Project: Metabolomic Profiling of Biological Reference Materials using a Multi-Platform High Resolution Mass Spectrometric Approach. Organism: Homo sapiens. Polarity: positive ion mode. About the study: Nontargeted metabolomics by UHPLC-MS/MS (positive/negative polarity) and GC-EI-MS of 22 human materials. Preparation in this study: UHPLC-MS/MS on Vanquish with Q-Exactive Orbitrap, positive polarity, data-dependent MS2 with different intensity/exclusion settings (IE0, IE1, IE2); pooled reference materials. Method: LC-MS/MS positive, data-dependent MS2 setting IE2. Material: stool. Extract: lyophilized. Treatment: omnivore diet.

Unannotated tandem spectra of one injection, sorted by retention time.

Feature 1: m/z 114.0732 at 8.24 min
68.0495 | 20
72.0807 | 45
72.9370 | 999
73.0467 | 88
90.9475 | 636
91.0572 | 391
108.9581 | 140

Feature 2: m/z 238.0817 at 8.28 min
57.0450 | 73
123.0072 | 84
136.0393 | 56
146.0595 | 66
154.0498 | 453
164.0700 | 55
165.0178 | 99
167.0892 | 61
168.0652 | 64
182.0445 | 711
192.0651 | 462
192.1015 | 68
192.1495 | 169
196.0596 | 55
206.0559 | 149
207.0635 | 56
221.0549 | 67
238.0834 | 999

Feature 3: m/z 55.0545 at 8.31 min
51.0232 | 17
53.0025 | 195
53.0389 | 402
55.0545 | 999

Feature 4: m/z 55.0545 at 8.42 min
51.0233 | 19
53.0025 | 164
53.0389 | 356
55.0545 | 999

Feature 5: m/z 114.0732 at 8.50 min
55.9346 | 12
68.0495 | 32
69.0698 | 11
72.0807 | 59
72.9370 | 999
73.0467 | 122
86.0599 | 13
86.0713 | 10
90.9475 | 646
91.0572 | 463
93.0364 | 12
108.9581 | 167

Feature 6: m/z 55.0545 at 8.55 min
51.0233 | 22
53.0025 | 166
53.0138 | 21
53.0389 | 360
55.0545 | 999

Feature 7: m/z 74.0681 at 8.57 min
51.5994 | 38
56.0498 | 214
56.0578 | 999
57.0337 | 86
58.1532 | 43
58.9982 | 39
59.5214 | 204
60.5200 | 54
64.0115 | 37
67.1403 | 37
68.5265 | 91
71.0290 | 105
74.0679 | 248

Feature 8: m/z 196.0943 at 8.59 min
92.0815 | 48
113.9633 | 113
131.9744 | 80
148.0753 | 46
152.0706 | 53
168.1018 | 76
178.0857 | 132
196.0957 | 999

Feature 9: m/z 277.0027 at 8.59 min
55.9346 | 78
76.9912 | 37
137.0597 | 116
200.8515 | 35
205.0478 | 38
209.1035 | 81
209.9978 | 38
217.0487 | 57
218.0803 | 252
231.1123 | 81
235.1676 | 61
235.9758 | 102
253.9865 | 999
254.0282 | 49
271.9971 | 760

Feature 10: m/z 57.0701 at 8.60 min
53.0025 | 999
53.9979 | 168

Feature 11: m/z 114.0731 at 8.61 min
55.0545 | 17
55.9345 | 12
68.0494 | 31
69.0698 | 21
72.0807 | 86
72.9371 | 999
73.0467 | 111
79.0208 | 11
79.0542 | 20
80.0495 | 22
86.0599 | 12
86.0711 | 12
90.9475 | 676
91.0572 | 567
93.0366 | 12
96.0805 | 23
108.9581 | 178

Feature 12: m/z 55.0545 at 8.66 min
51.0232 | 15
53.0025 | 151
53.0389 | 370
55.0545 | 999
